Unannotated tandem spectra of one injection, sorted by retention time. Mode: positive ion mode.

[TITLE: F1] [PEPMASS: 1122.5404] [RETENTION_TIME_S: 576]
Ion m/z | norm. int.
70.064 | 1686
120.080 | 748
155.082 | 1256
156.084 | 415
184.150 | 605
237.101 | 420
239.115 | 523
257.126 | 569
316.165 | 471
354.176 | 466
359.206 | 2219
373.218 | 441
393.190 | 774
418.243 | 682
501.248 | 1697
502.255 | 1230
506.274 | 518
525.278 | 651
527.293 | 1399
572.322 | 784
598.293 | 477
599.275 | 600
601.311 | 461
603.327 | 1097
604.335 | 502
655.317 | 1753
656.320 | 1051
772.415 | 492
865.447 | 2844
866.454 | 1282
867.454 | 543
1008.498 | 666
1033.536 | 820
1034.532 | 492
1105.513 | 666
1122.539 | 9999

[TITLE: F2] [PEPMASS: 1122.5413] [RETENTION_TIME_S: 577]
Ion m/z | norm. int.
70.065 | 769
239.116 | 560
257.132 | 372
357.190 | 510
359.206 | 2580
360.207 | 406
393.192 | 468
430.240 | 506
458.273 | 481
484.257 | 594
501.247 | 1784
502.255 | 1146
506.272 | 723
525.280 | 514
527.296 | 1417
528.300 | 355
570.299 | 401
572.318 | 493
598.301 | 660
601.310 | 368
603.326 | 2162
655.317 | 1246
656.323 | 640
701.323 | 406
728.363 | 368
743.378 | 393
744.380 | 355
769.399 | 347
771.413 | 736
865.449 | 2420
866.453 | 949
911.454 | 502
1008.501 | 426
1033.537 | 560
1034.534 | 381
1122.541 | 9999

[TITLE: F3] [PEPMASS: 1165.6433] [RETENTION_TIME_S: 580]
Ion m/z | norm. int.
70.064 | 726
237.120 | 557
288.169 | 285
334.174 | 2185
335.178 | 307
435.238 | 539
481.242 | 4582
482.245 | 1149
483.249 | 262
594.325 | 9999
595.329 | 3022
596.333 | 569

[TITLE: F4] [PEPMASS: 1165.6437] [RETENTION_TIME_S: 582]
Ion m/z | norm. int.
70.064 | 235
138.053 | 348
219.110 | 254
237.120 | 464
285.121 | 310
334.174 | 2467
335.175 | 273
382.172 | 518
435.235 | 851
481.242 | 4411
482.246 | 1128
572.348 | 258
594.325 | 9999
595.329 | 3181
596.333 | 582

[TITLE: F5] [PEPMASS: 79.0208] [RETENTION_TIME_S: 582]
Ion m/z | norm. int.
46.994 | 1250
47.967 | 224
48.973 | 870
61.010 | 510
62.017 | 910
62.989 | 1168
63.997 | 9999
79.021 | 3029

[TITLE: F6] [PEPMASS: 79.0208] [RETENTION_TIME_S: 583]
Ion m/z | norm. int.
46.994 | 397
47.966 | 467
48.974 | 1446
60.480 | 389
61.010 | 1073
62.018 | 661
62.989 | 1509
63.997 | 9999
64.968 | 288
79.021 | 2697

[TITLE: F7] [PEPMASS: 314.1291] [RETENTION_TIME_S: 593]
Ion m/z | norm. int.
56.048 | 203
70.064 | 447
95.060 | 203
127.054 | 529
129.056 | 230
142.065 | 230
154.065 | 2065
155.070 | 917
156.079 | 483
169.074 | 343
179.061 | 262
181.075 | 3557
182.084 | 9999
183.086 | 673
314.130 | 2368

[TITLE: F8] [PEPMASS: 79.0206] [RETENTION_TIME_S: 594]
Ion m/z | norm. int.
45.986 | 250
46.994 | 774
48.000 | 226
48.973 | 975
49.974 | 293
61.010 | 884
62.018 | 805
62.990 | 1775
63.997 | 9999
77.037 | 274
79.021 | 2488

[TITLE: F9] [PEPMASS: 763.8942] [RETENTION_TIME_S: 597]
Ion m/z | norm. int.
70.064 | 3567
72.080 | 629
86.095 | 1245
98.060 | 328
116.071 | 649
126.055 | 375
127.088 | 489
129.104 | 582
130.051 | 870
136.075 | 294
138.128 | 428
147.077 | 2369
155.082 | 796
167.081 | 321
183.148 | 696
198.123 | 381
213.090 | 515
215.140 | 870
217.140 | 442
226.117 | 328
227.103 | 683
227.123 | 308
230.111 | 837
244.129 | 9999
245.132 | 790
278.148 | 315
284.123 | 368
337.224 | 576
365.216 | 576
507.260 | 515
629.817 | 301
656.333 | 609
704.191 | 375
734.948 | 341
762.362 | 468
763.893 | 696

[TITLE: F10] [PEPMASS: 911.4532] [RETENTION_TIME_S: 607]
Ion m/z | norm. int.
70.065 | 948
86.095 | 332
129.102 | 296
136.075 | 472
195.074 | 840
215.138 | 259
235.108 | 165
242.112 | 290
249.083 | 171
257.124 | 202
285.119 | 202
290.111 | 317
292.127 | 791
336.166 | 197
347.130 | 315
354.182 | 214
361.221 | 210
362.168 | 229
391.174 | 171
393.188 | 193
405.208 | 317
406.206 | 187
439.197 | 433
465.175 | 221
466.178 | 264
490.247 | 221
494.205 | 191
501.246 | 931
502.252 | 304
534.229 | 281
534.251 | 182
536.248 | 594
598.299 | 217
701.328 | 191
798.373 | 296
911.453 | 9999

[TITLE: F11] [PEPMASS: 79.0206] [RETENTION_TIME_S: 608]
Ion m/z | norm. int.
46.994 | 885
48.974 | 742
60.481 | 386
60.972 | 325
61.011 | 1278
62.018 | 771
62.989 | 583
63.997 | 9999
79.021 | 3388

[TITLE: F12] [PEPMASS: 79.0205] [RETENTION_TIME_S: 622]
Ion m/z | norm. int.
46.994 | 1549
48.973 | 1061
59.977 | 460
61.010 | 1315
62.017 | 620
62.989 | 1295
63.997 | 9999
64.968 | 413
79.021 | 3991

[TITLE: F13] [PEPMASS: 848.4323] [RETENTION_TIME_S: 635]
Ion m/z | norm. int.
70.065 | 2556
86.097 | 1193
86.122 | 852
110.071 | 1363
116.070 | 784
168.070 | 699
186.123 | 1568
198.125 | 784
212.150 | 1005
215.143 | 869
227.104 | 886
244.128 | 1500
266.150 | 767
312.198 | 818
326.208 | 1193
633.829 | 784
640.340 | 903
683.855 | 784
689.853 | 988
711.864 | 733
727.445 | 750
731.369 | 784
734.397 | 1057
740.868 | 1107
754.874 | 903
776.388 | 1892
776.884 | 767
777.399 | 784
798.397 | 886
798.901 | 1925
799.418 | 716
825.917 | 1363
826.427 | 767
837.924 | 1023
843.407 | 835
848.435 | 9999

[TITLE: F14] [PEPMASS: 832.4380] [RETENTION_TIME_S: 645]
Ion m/z | norm. int.
70.064 | 2364
84.044 | 808
126.092 | 942
131.084 | 788
137.080 | 750
152.070 | 769
197.126 | 1422
199.106 | 808
200.140 | 769
241.085 | 981
242.157 | 769
244.127 | 942
245.114 | 942
245.131 | 981
323.144 | 923
342.193 | 808
371.209 | 750
376.152 | 942
404.189 | 903
409.188 | 827
618.786 | 865
667.402 | 788
685.375 | 884
689.123 | 923
710.381 | 981
736.400 | 1288
745.887 | 769
753.887 | 827
758.410 | 999
758.906 | 999
759.357 | 923
810.420 | 961
815.435 | 846
822.935 | 903
830.930 | 961
832.438 | 9999

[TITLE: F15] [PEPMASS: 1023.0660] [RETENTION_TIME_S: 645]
Ion m/z | norm. int.
70.064 | 864
167.121 | 549
197.127 | 565
226.121 | 898
245.119 | 490
263.140 | 3066
264.140 | 532
296.196 | 465
308.197 | 499
340.161 | 1512
360.192 | 9999
361.193 | 4248
409.247 | 490
428.216 | 515
453.245 | 1471
459.263 | 665
460.267 | 416
492.273 | 407
522.266 | 590
538.304 | 482
620.341 | 490
636.351 | 499
638.351 | 449
639.348 | 391
653.361 | 3857
654.366 | 756
754.444 | 449
807.468 | 424
820.947 | 640
834.462 | 391
891.999 | 848
933.528 | 424
934.527 | 424
935.538 | 416
1015.577 | 382
1023.064 | 5288

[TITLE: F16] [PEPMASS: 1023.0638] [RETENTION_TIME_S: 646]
Ion m/z | norm. int.
70.065 | 2032
98.060 | 399
155.084 | 411
167.116 | 399
226.119 | 617
229.153 | 505
263.140 | 4028
264.143 | 1372
296.196 | 549
308.193 | 405
312.189 | 442
331.163 | 380
340.162 | 1839
360.193 | 9999
361.195 | 1896
409.243 | 461
425.251 | 467
453.247 | 972
537.301 | 542
576.315 | 424
610.352 | 337
620.349 | 337
638.354 | 854
653.361 | 2082
654.366 | 972
655.368 | 355
828.507 | 337
834.471 | 679
892.018 | 393
933.528 | 455
934.527 | 368
935.517 | 337
1013.558 | 399
1014.050 | 343
1015.560 | 343
1023.063 | 5859

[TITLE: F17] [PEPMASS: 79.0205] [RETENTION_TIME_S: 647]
Ion m/z | norm. int.
46.995 | 1605
47.326 | 331
47.966 | 371
48.973 | 1737
49.973 | 278
51.021 | 451
62.019 | 2361
62.990 | 623
63.997 | 9999
64.968 | 517
65.407 | 345
67.991 | 517
79.020 | 2042

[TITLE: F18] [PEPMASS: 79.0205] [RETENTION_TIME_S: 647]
Ion m/z | norm. int.
46.994 | 881
48.972 | 229
61.010 | 2035
62.018 | 653
62.990 | 903
63.997 | 9999
65.000 | 218
65.481 | 218
67.992 | 272
79.021 | 6904

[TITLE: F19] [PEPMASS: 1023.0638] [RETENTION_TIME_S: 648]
Ion m/z | norm. int.
70.064 | 1479
72.081 | 333
86.096 | 386
126.055 | 337
167.120 | 398
169.134 | 796
195.115 | 321
197.127 | 280
213.124 | 309
226.118 | 959
230.114 | 317
263.139 | 3347
264.141 | 801
280.198 | 276
308.196 | 390
315.168 | 297
340.163 | 1085
360.192 | 9999
361.196 | 2425
362.199 | 341
453.243 | 959
459.263 | 301
523.286 | 358
537.299 | 276
635.349 | 504
638.352 | 768
653.361 | 2519
654.363 | 1511
655.367 | 317
842.977 | 471
843.480 | 402
905.531 | 284
933.520 | 561
1014.557 | 796
1015.958 | 284
1023.064 | 7104

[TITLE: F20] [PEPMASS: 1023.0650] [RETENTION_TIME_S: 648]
Ion m/z | norm. int.
70.065 | 1670
72.079 | 357
126.056 | 473
167.119 | 499
226.119 | 1525
230.114 | 302
263.140 | 4226
264.143 | 731
296.197 | 295
308.198 | 306
340.160 | 873
341.160 | 386
357.185 | 313
360.192 | 9999
361.195 | 1881
362.198 | 564
453.248 | 840
454.247 | 393
459.261 | 601
522.273 | 327
541.281 | 367
611.358 | 313
638.349 | 400
639.358 | 535
653.360 | 2467
654.362 | 790
806.463 | 335
834.469 | 484
835.463 | 316
842.985 | 477
843.477 | 448
892.003 | 408
933.523 | 480
935.530 | 360
1014.054 | 571
1023.064 | 5058

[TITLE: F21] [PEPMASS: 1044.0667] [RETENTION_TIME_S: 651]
Ion m/z | norm. int.
70.065 | 721
167.120 | 427
200.139 | 787
227.104 | 625
228.133 | 553
230.113 | 763
245.114 | 9999
246.116 | 950
342.180 | 1526
355.162 | 589
373.174 | 445
409.242 | 439
427.273 | 811
455.265 | 559
472.289 | 853
473.296 | 427
486.267 | 457
583.321 | 1755
584.338 | 451
638.354 | 733
639.353 | 613
827.425 | 2313
828.427 | 1304
829.432 | 649
834.467 | 427
835.473 | 649
921.517 | 475
922.025 | 944
922.523 | 733
926.494 | 420
933.526 | 420
934.529 | 601
1032.599 | 523
1033.600 | 517
1042.539 | 505
1044.069 | 6435

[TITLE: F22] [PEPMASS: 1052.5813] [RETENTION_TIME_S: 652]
Ion m/z | norm. int.
70.064 | 1887
101.071 | 592
120.082 | 1080
181.097 | 575
195.111 | 720
197.131 | 652
200.140 | 1775
209.093 | 592
228.135 | 1261
245.114 | 9999
246.116 | 592
308.197 | 909
342.183 | 806
355.163 | 849
391.233 | 575
427.272 | 617
456.268 | 720
472.290 | 1261
537.302 | 746
583.321 | 1269
584.332 | 720
620.344 | 695
638.347 | 1029
827.425 | 3181
828.426 | 1158
829.429 | 686
834.470 | 617
922.018 | 986
933.533 | 1012
934.516 | 600
940.996 | 1457
1032.603 | 1355
1043.569 | 2925
1044.072 | 4648
1044.569 | 3122
1045.073 | 1981

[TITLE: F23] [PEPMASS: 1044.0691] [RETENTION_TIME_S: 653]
Ion m/z | norm. int.
70.064 | 710
86.096 | 302
120.081 | 337
148.061 | 364
167.118 | 339
195.113 | 539
200.139 | 643
217.133 | 317
245.114 | 9999
246.116 | 1144
308.197 | 424
342.181 | 771
355.160 | 769
373.171 | 515
409.245 | 488
427.270 | 401
455.264 | 891
472.292 | 423
537.304 | 464
583.324 | 1443
584.326 | 654
638.352 | 834
639.353 | 372
827.424 | 3557
828.426 | 1703
829.429 | 464
834.467 | 547
865.472 | 313
921.521 | 714
922.020 | 1060
927.489 | 408
933.527 | 561
934.536 | 401
1032.593 | 556
1033.601 | 618
1044.069 | 9408

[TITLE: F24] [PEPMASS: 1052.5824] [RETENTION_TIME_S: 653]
Ion m/z | norm. int.
70.065 | 967
120.083 | 460
148.059 | 660
200.140 | 951
228.133 | 844
245.113 | 9999
246.118 | 829
296.197 | 476
308.196 | 624
342.179 | 476
355.160 | 1355
391.237 | 527
427.271 | 936
455.272 | 476
486.268 | 506
555.326 | 511
583.324 | 2179
584.327 | 839
620.337 | 532
638.344 | 1723
819.450 | 501
827.423 | 3479
828.425 | 1514
834.462 | 752
866.470 | 491
921.522 | 501
922.018 | 680
933.530 | 680
940.999 | 1048
941.501 | 552
1032.596 | 629
1043.569 | 3315
1044.069 | 5302
1044.571 | 3405
1045.073 | 1632
1045.576 | 854

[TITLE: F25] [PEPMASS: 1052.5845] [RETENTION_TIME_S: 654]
Ion m/z | norm. int.
70.065 | 1142
181.098 | 473
195.112 | 695
200.139 | 835
228.137 | 576
245.113 | 8485
246.119 | 818
342.181 | 985
409.246 | 622
455.265 | 1002
456.266 | 529
486.271 | 465
537.305 | 631
555.325 | 469
583.323 | 1416
584.327 | 1032
638.350 | 1804
754.923 | 627
827.422 | 3513
828.424 | 1548
829.434 | 473
849.401 | 460
921.516 | 550
922.027 | 478
927.486 | 516
933.526 | 563
940.999 | 1151
941.500 | 1011
1032.595 | 669
1033.592 | 550
1043.565 | 7626
1044.069 | 9999
1044.571 | 6777
1045.073 | 4065
1045.573 | 891
1046.073 | 486

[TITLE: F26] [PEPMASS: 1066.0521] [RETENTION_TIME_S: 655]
Ion m/z | norm. int.
175.119 | 298
200.147 | 282
201.144 | 298
216.145 | 243
226.114 | 243
228.133 | 384
244.135 | 376
319.112 | 251
342.181 | 282
365.227 | 243
472.292 | 298
555.322 | 290
649.787 | 313
724.825 | 329
817.462 | 251
845.428 | 274
852.788 | 243
925.084 | 360
930.957 | 376
940.429 | 290
951.989 | 839
972.866 | 259
1001.022 | 337
1002.036 | 329
1019.105 | 259
1022.012 | 321
1035.023 | 329
1043.538 | 549
1044.041 | 659
1045.055 | 266
1047.551 | 251
1057.543 | 313
1058.589 | 306
1064.043 | 502
1064.541 | 392
1066.054 | 9999

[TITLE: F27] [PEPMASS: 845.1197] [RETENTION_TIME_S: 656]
Ion m/z | norm. int.
70.064 | 5019
72.081 | 1056
86.095 | 1160
101.074 | 1285
169.133 | 1332
173.129 | 1194
183.148 | 1229
187.068 | 746
217.136 | 1274
226.121 | 2009
229.152 | 1343
230.112 | 953
245.113 | 9999
246.116 | 2090
312.168 | 826
340.163 | 746
343.194 | 746
373.173 | 757
540.316 | 953
546.304 | 1079
583.320 | 1079
584.323 | 861
611.346 | 1010
622.349 | 757
645.854 | 804
646.360 | 941
653.359 | 3181
654.366 | 1217
673.361 | 873
743.911 | 1045
764.083 | 1136
779.077 | 1045
779.414 | 1274
839.448 | 1125
843.503 | 757
845.121 | 861

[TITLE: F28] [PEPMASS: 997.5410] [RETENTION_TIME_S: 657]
Ion m/z | norm. int.
72.079 | 961
86.096 | 1745
87.101 | 976
126.057 | 740
129.101 | 873
156.079 | 606
183.148 | 873
211.146 | 1183
215.139 | 621
226.119 | 680
245.112 | 3388
246.115 | 1671
247.122 | 680
296.196 | 666
357.153 | 592
397.237 | 606
408.732 | 651
427.268 | 695
455.266 | 636
464.265 | 680
478.258 | 651
539.166 | 606
583.325 | 1050
639.376 | 577
716.379 | 680
788.443 | 740
827.430 | 710
828.427 | 769
829.364 | 621
941.496 | 606
978.049 | 666
987.032 | 636
987.545 | 1523
988.052 | 1228
991.963 | 592
997.536 | 9999

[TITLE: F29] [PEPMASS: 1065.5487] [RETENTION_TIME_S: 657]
Ion m/z | norm. int.
86.096 | 596
114.091 | 482
126.059 | 482
244.134 | 525
245.117 | 1149
263.139 | 539
340.161 | 539
355.163 | 525
404.236 | 511
468.265 | 496
501.226 | 496
562.316 | 539
694.332 | 553
698.219 | 567
715.237 | 482
830.363 | 496
879.971 | 809
902.253 | 525
922.536 | 511
931.001 | 823
948.048 | 496
952.988 | 752
978.551 | 652
999.527 | 496
1001.025 | 681
1001.544 | 893
1005.510 | 809
1006.437 | 525
1012.003 | 652
1044.026 | 567
1044.556 | 553
1056.544 | 582
1057.532 | 511
1063.549 | 723
1064.035 | 539
1065.551 | 9999

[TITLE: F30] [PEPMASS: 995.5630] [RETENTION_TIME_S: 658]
Ion m/z | norm. int.
70.065 | 3418
84.043 | 795
86.096 | 1589
98.062 | 795
148.060 | 914
183.149 | 989
211.147 | 1124
245.114 | 9999
355.163 | 1334
391.232 | 1169
427.269 | 1379
455.267 | 1185
472.293 | 1394
473.296 | 870
485.269 | 1080
583.324 | 3027
583.347 | 749
610.361 | 825
620.335 | 1754
638.352 | 1019
733.419 | 749
751.431 | 975
827.419 | 1289
828.419 | 1094
864.502 | 840
865.505 | 959
866.015 | 840
933.536 | 720
934.536 | 749
947.542 | 1110
949.941 | 959
986.549 | 4018
987.053 | 8036
987.551 | 4511
988.058 | 1559
988.560 | 1964

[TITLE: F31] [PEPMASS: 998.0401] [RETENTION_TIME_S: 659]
Ion m/z | norm. int.
70.064 | 1742
86.096 | 962
120.081 | 875
126.057 | 549
182.101 | 366
183.151 | 477
211.143 | 1185
244.129 | 294
245.113 | 1265
246.117 | 310
263.104 | 358
292.200 | 398
308.197 | 525
326.168 | 278
329.144 | 334
342.180 | 430
448.749 | 334
474.297 | 318
538.310 | 286
594.319 | 334
710.327 | 294
761.925 | 286
797.455 | 286
837.450 | 310
849.403 | 517
866.510 | 286
930.637 | 294
940.997 | 358
941.993 | 652
944.624 | 286
971.561 | 358
987.548 | 390
988.055 | 541
988.557 | 342
996.157 | 334
998.040 | 9999

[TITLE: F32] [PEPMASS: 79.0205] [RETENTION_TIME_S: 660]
Ion m/z | norm. int.
46.995 | 449
48.973 | 285
61.010 | 1160
62.009 | 277
62.017 | 534
62.989 | 465
63.997 | 9999
79.021 | 4489

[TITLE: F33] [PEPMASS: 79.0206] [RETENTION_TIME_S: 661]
Ion m/z | norm. int.
46.994 | 1387
47.965 | 273
48.974 | 338
51.475 | 358
61.010 | 1849
62.018 | 677
62.989 | 1028
63.997 | 9999
65.478 | 215
66.491 | 267
79.021 | 4597

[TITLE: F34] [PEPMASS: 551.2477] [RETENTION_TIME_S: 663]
Ion m/z | norm. int.
66.008 | 375
70.065 | 1261
86.096 | 278
105.070 | 270
110.070 | 315
110.099 | 255
121.040 | 263
144.042 | 248
148.040 | 255
154.084 | 841
167.094 | 308
182.095 | 263
183.149 | 383
194.043 | 315
227.122 | 285
251.137 | 1103
295.105 | 443
305.095 | 435
308.688 | 293
332.724 | 345
337.709 | 338
341.110 | 375
355.215 | 285
360.162 | 248
395.231 | 360
420.152 | 983
422.238 | 270
438.164 | 1921
439.164 | 308
440.172 | 428
477.692 | 308
505.251 | 248
523.251 | 465
533.239 | 3266
534.241 | 871
551.248 | 9999

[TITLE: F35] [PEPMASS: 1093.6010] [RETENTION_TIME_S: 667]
Ion m/z | norm. int.
70.064 | 2264
86.098 | 841
181.099 | 1162
193.134 | 862
200.110 | 902
200.138 | 1883
217.132 | 1203
227.103 | 3087
228.104 | 1322
245.114 | 2285
245.130 | 1803
247.127 | 1543
342.185 | 1683
344.182 | 7997
345.188 | 2084
356.162 | 902
454.225 | 1102
455.267 | 1462
482.266 | 882
555.332 | 1182
583.323 | 1984
585.329 | 1002
620.335 | 1483
638.346 | 1744
639.348 | 1263
682.390 | 1082
809.418 | 962
835.472 | 1543
865.472 | 962
926.486 | 9999
927.492 | 4989
933.534 | 1363
935.539 | 962
1032.588 | 2846
1033.596 | 1623
1093.604 | 8538

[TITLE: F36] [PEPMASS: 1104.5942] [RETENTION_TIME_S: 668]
Ion m/z | norm. int.
70.066 | 1794
84.043 | 615
102.057 | 525
175.032 | 551
183.114 | 795
200.138 | 1564
227.104 | 1487
228.134 | 1205
229.116 | 679
247.128 | 628
308.200 | 654
344.183 | 1769
391.236 | 705
409.249 | 1384
455.269 | 936
537.302 | 602
584.325 | 705
634.017 | 679
791.377 | 615
818.954 | 1038
819.447 | 731
926.489 | 1012
927.491 | 782
929.505 | 577
931.994 | 1372
948.468 | 833
972.865 | 564
990.534 | 2102
991.032 | 2590
991.072 | 731
991.548 | 820
992.054 | 666
1087.369 | 538
1094.115 | 705
1094.605 | 910
1104.595 | 9999

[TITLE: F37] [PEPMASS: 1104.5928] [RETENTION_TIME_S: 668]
Ion m/z | norm. int.
70.065 | 1272
126.053 | 573
200.138 | 1345
228.103 | 532
229.123 | 667
234.107 | 521
308.193 | 615
309.201 | 500
325.193 | 699
342.189 | 605
344.180 | 3554
345.184 | 1042
392.236 | 490
440.249 | 500
480.279 | 480
537.302 | 803
608.371 | 511
638.344 | 594
755.427 | 782
818.947 | 1230
819.965 | 991
820.451 | 500
918.504 | 490
926.483 | 1230
935.549 | 500
959.534 | 521
990.533 | 2013
991.036 | 1866
991.536 | 1377
992.526 | 626
1032.584 | 490
1033.596 | 626
1094.095 | 1001
1094.611 | 688
1103.057 | 511
1104.594 | 9999

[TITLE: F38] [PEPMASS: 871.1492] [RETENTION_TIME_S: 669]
Ion m/z | norm. int.
56.050 | 1947
70.064 | 4350
86.096 | 5229
101.070 | 5039
120.080 | 2137
169.132 | 3281
170.134 | 2060
174.136 | 2785
181.095 | 2290
199.105 | 2556
201.122 | 3435
215.137 | 2137
217.132 | 2749
226.120 | 6410
227.102 | 4846
230.114 | 3396
246.115 | 3130
290.189 | 1947
315.122 | 2175
340.161 | 3320
342.179 | 3205
343.182 | 2519
344.182 | 9081
345.182 | 2710
358.209 | 2099
381.708 | 1947
453.244 | 2175
583.321 | 3589
584.324 | 2595
626.369 | 2023
653.360 | 9999
654.358 | 2671
693.891 | 2175
843.482 | 2405
843.982 | 2863
871.159 | 3015

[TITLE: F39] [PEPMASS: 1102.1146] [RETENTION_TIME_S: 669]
Ion m/z | norm. int.
70.065 | 1733
195.116 | 1279
199.109 | 1870
200.139 | 3811
227.101 | 1994
228.135 | 1457
230.116 | 1018
245.114 | 3054
247.129 | 1197
308.200 | 1086
342.181 | 2036
344.181 | 9999
345.184 | 1018
426.263 | 1004
455.269 | 1155
472.290 | 1994
517.816 | 1114
537.305 | 2297
583.323 | 2490
584.329 | 1279
638.351 | 1733
682.388 | 1004
818.946 | 1073
926.488 | 4387
927.496 | 3191
928.483 | 1321
933.525 | 1609
990.535 | 4250
991.026 | 2724
1032.595 | 1444
1033.585 | 1004
1093.099 | 4829
1093.600 | 8295
1094.101 | 4772
1094.602 | 3630
1095.109 | 1650

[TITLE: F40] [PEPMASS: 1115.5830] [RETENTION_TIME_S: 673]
Ion m/z | norm. int.
70.065 | 646
72.080 | 720
119.080 | 554
141.138 | 756
155.082 | 720
245.115 | 627
247.133 | 627
317.042 | 720
326.168 | 720
344.179 | 941
529.305 | 664
625.361 | 867
677.354 | 646
685.343 | 646
715.350 | 793
721.923 | 682
727.889 | 627
751.370 | 572
828.430 | 682
849.123 | 664
865.367 | 609
927.913 | 830
963.479 | 793
990.522 | 701
993.084 | 738
1002.096 | 590
1010.468 | 609
1023.052 | 793
1052.977 | 701
1065.567 | 978
1066.557 | 738
1067.067 | 793
1067.525 | 793
1098.910 | 590
1102.278 | 590
1115.581 | 9999

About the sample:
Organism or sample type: Pseudomonas aeruginosa
Instrument: timsTOF Pro
Strain: isolate F1864
Method: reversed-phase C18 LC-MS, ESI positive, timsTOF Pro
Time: grown to OD600 about 2
Material: bacterial cell pellet
Medium: LB medium
Extract: methanol
Project: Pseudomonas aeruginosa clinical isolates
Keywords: Pseudomonas aeruginosa
